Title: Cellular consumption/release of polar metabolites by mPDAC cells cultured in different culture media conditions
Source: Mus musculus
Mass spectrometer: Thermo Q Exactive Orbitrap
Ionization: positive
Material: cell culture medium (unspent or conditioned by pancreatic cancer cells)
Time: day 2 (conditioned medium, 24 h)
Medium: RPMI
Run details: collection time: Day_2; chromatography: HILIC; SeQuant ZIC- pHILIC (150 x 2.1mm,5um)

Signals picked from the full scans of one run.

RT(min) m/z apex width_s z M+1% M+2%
0.33 117.104 4.6e4 21 - - -
0.45 239.150 5.9e4 71 - - -
0.69 74.097 5.4e5 12 - - -
0.69 109.124 4.3e4 12 - - -
0.71 161.097 7.7e4 103 - - -
0.77 185.202 4.4e4 45 - - -
0.83 74.097 5.4e5 5 - - -
1.44 171.186 7.6e4 49 - - -
1.48 146.981 2.4e5 104 - - -
1.66 144.983 6.2e5 103 - - -
1.68 157.170 2.4e5 34 - - -
1.76 682.364 3.0e5 5 - - -
1.76 848.699 2.2e5 4 - - -
1.78 72.701 4.4e5 9 - - -
1.78 806.697 4.0e5 5 - - -
1.78 72.814 3.0e5 8 - - -
1.78 591.497 2.4e5 6 - - -
1.80 792.628 5.7e5 8 - - -
1.80 795.773 4.8e5 11 - - -
1.80 615.575 3.6e5 5 - - -
1.80 629.555 3.3e5 5 - - -
1.82 818.580 5.9e5 35 - - -
1.82 688.609 5.3e5 16 1 62 -
1.82 771.682 5.0e5 17 - - -
1.82 424.038 4.9e5 6 - - -
1.82 354.337 4.2e5 84 - - -
1.82 674.463 4.0e5 6 - - -
1.82 537.168 4.0e5 9 - - -
1.82 617.626 4.0e5 6 - - -
1.82 670.310 3.0e5 9 - - -
1.82 75.719 2.7e5 7 - - -
1.82 384.582 2.5e5 5 - - -
1.82 206.427 2.4e5 7 - - -
1.84 75.608 6.6e5 9 - - -
1.84 72.814 6.0e5 8 - - -
1.84 787.604 5.3e5 11 - - -
1.84 804.679 5.0e5 18 - - -
1.84 560.417 4.6e5 13 - - -
1.84 662.517 4.5e5 22 - - -
1.84 70.925 4.2e5 9 - - -
1.84 86.626 4.0e5 19 - - -
1.84 554.177 3.9e5 6 - - -
1.84 87.298 3.7e5 8 - - -
1.84 206.678 3.4e5 11 - - -
1.84 480.158 3.3e5 9 - - -
1.84 165.625 3.3e5 19 - - -
1.84 752.635 3.1e5 6 - - -
1.84 90.412 3.1e5 11 - - -
1.84 104.427 3.1e5 24 - - -
1.84 205.923 3.0e5 8 - - -
1.84 88.855 2.9e5 15 - - -
1.84 502.351 2.7e5 11 - - -
1.84 85.261 2.6e5 8 - - -
1.84 115.018 2.4e5 14 - - -
1.86 643.635 6.8e5 13 - - -
1.86 536.167 6.7e5 13 - - -
1.86 430.390 6.4e5 14 - - -
1.86 758.222 6.2e5 16 - - -
1.86 523.462 5.9e5 20 - - -
1.86 526.433 5.7e5 15 - - -
1.86 159.593 5.7e5 8 - - -
1.86 79.288 5.7e5 15 - - -
1.86 458.323 5.5e5 9 2 69 -
1.86 149.024 5.2e5 30 - - -
1.86 469.813 5.2e5 7 - - -
1.86 906.259 5.1e5 24 - - -
1.86 668.639 4.6e5 8 - - -
1.86 92.079 4.5e5 21 - - -
1.86 827.668 4.0e5 8 - - -
1.86 660.668 3.9e5 7 - - -
1.86 852.725 3.8e5 11 - - -
1.86 92.482 3.6e5 8 - - -
1.86 732.553 3.5e5 13 - - -
1.86 90.187 3.3e5 6 - - -
1.86 436.310 3.3e5 15 - - -
1.86 760.221 2.9e5 9 - - -
1.86 79.115 2.0e5 26 - - -
1.88 724.512 6.7e5 14 - - -
1.88 727.631 6.5e5 22 - - -
1.88 792.754 6.2e5 20 - - -
1.88 784.584 6.1e5 17 - - -
1.88 646.662 6.0e5 11 - - -
1.88 707.600 5.8e5 19 - - -
1.88 553.877 5.1e5 7 - - -
1.88 908.259 4.5e5 21 - - -
1.88 70.925 4.3e5 10 - - -
1.88 817.744 4.3e5 14 - - -
1.88 82.626 4.0e5 16 - - -
1.88 88.631 3.9e5 16 - - -
1.88 472.364 3.8e5 8 - - -
1.88 250.888 3.8e5 22 - - -
1.88 88.518 3.7e5 15 - - -
1.88 109.809 3.7e5 19 - - -
1.88 806.569 3.7e5 17 - - -
1.88 610.185 3.7e5 12 - - -
1.88 188.445 3.7e5 20 - - -
1.88 630.567 3.6e5 8 - - -
1.88 70.494 3.6e5 15 - - -
1.88 656.583 3.5e5 16 - - -
1.88 91.969 3.3e5 9 - - -
